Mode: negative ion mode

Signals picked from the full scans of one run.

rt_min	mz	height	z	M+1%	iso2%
20.97	569.211	2.3e3	-	-	-
20.97	603.144	1.6e3	-	-	-
20.97	439.087	1.3e3	-	-	-
21.01	401.110	1.4e4	1	17	-
21.01	423.092	4.6e3	1	19	-
21.01	391.081	2.2e3	-	-	-
21.01	277.129	1.8e3	-	-	-
21.01	673.307	1.7e3	-	-	-
21.01	704.215	1.5e3	-	-	-
21.01	575.203	1.5e3	-	-	-
21.06	575.074	3.5e3	-	-	-
21.06	577.071	2.3e3	-	-	-
21.06	385.151	1.6e3	-	-	-
21.06	321.119	1.3e3	-	-	-
21.06	177.552	1.2e3	-	-	-
21.10	363.167	5.1e3	1	19	-
21.10	619.190	1.9e3	-	-	-
21.10	490.173	1.2e3	-	-	-
21.14	365.182	4.5e3	-	-	-
21.14	577.179	3.5e3	-	-	-
21.14	691.173	3.1e3	-	-	-
21.14	497.171	2.7e3	-	-	-
21.19	389.182	6.2e3	1	20	-
21.24	491.178	4.9e3	1	25	-
21.24	536.179	2.1e3	-	-	-
21.24	585.113	1.2e3	-	-	-
21.28	607.137	5.9e3	1	27	63
21.28	160.957	3.5e3	-	-	-
21.28	629.119	3.1e3	1	23	56
21.28	523.142	2.6e3	-	-	-
21.28	162.954	2.5e3	-	-	-
21.28	505.157	2.4e3	-	-	-
21.28	517.125	2.3e3	-	-	-
21.28	129.056	2.0e3	-	-	-
21.28	775.342	1.7e3	-	-	-
21.28	226.065	1.5e3	-	-	-
21.28	537.182	1.5e3	-	-	-
21.32	455.154	1.4e4	1	21	-
21.32	433.208	6.5e3	1	21	-
21.32	193.584	4.4e3	-	-	-
21.32	423.144	2.4e3	-	-	-
21.32	736.278	2.1e3	-	-	-
21.32	445.126	1.6e3	-	-	-
21.32	743.279	1.4e3	-	-	-
21.32	501.196	1.4e3	-	-	-
21.36	597.184	3.8e3	1	26	-
21.36	469.193	2.1e3	-	-	-
21.40	862.471	4.8e3	1	49	-
21.40	341.088	4.0e3	-	-	-
21.40	698.279	1.4e3	-	-	-
21.44	553.215	1.3e3	-	-	-
21.48	387.130	2.6e3	-	-	-
21.48	653.195	2.0e3	-	-	-
21.58	407.156	1.8e3	-	-	-
21.58	698.217	1.2e3	-	-	-
21.62	403.162	2.0e3	-	-	-
21.66	274.166	2.6e3	-	-	-
21.66	433.172	1.6e3	-	-	-
21.66	1100.690	1.4e3	-	-	-
21.70	569.210	1.1e4	1	21	-
21.70	583.205	2.8e3	-	-	-
21.70	385.188	2.6e3	-	-	-
21.70	637.198	2.2e3	-	-	-
21.70	523.205	1.5e3	-	-	-
21.70	361.151	1.4e3	-	-	-
21.75	457.170	2.1e3	-	-	-
21.79	371.099	2.9e3	-	-	-
21.79	609.151	2.4e3	-	-	-
21.83	472.147	3.7e3	-	-	-
21.83	629.140	1.8e3	-	-	-
21.83	515.155	1.6e3	-	-	-
21.87	421.164	9.8e3	1	19	32
21.87	215.597	9.6e3	2	22	-
21.87	817.389	8.0e3	1	38	-
21.87	734.299	6.3e3	1	48	14
21.87	567.168	6.2e3	1	27	-
21.87	561.151	5.5e3	1	25	-
21.87	673.145	5.2e3	1	30	58
21.87	143.732	4.4e3	-	-	-
21.87	475.220	3.2e3	-	-	-
21.87	489.152	2.3e3	-	-	-
21.87	530.111	1.9e3	-	-	-
21.87	465.114	1.9e3	-	-	-
21.87	467.112	1.8e3	-	-	-
21.87	249.591	1.7e3	-	-	-
21.87	729.263	1.5e3	-	-	-
21.87	531.119	1.4e3	-	-	-
21.87	635.156	1.4e3	-	-	-
21.87	613.215	1.4e3	-	-	-
21.87	427.183	1.4e3	-	-	-
21.87	310.931	1.3e3	-	-	-
21.91	179.056	3.7e3	-	-	-
21.91	503.053	1.6e3	-	-	-
21.95	329.088	1.2e4	1	14	-
21.95	397.076	3.7e3	-	-	-
21.95	450.235	1.5e3	-	-	-
21.99	377.182	3.9e3	-	-	-
21.99	580.262	3.6e3	1	28	-
21.99	712.260	2.0e3	-	-	-
22.03	435.188	1.6e3	-	-	-
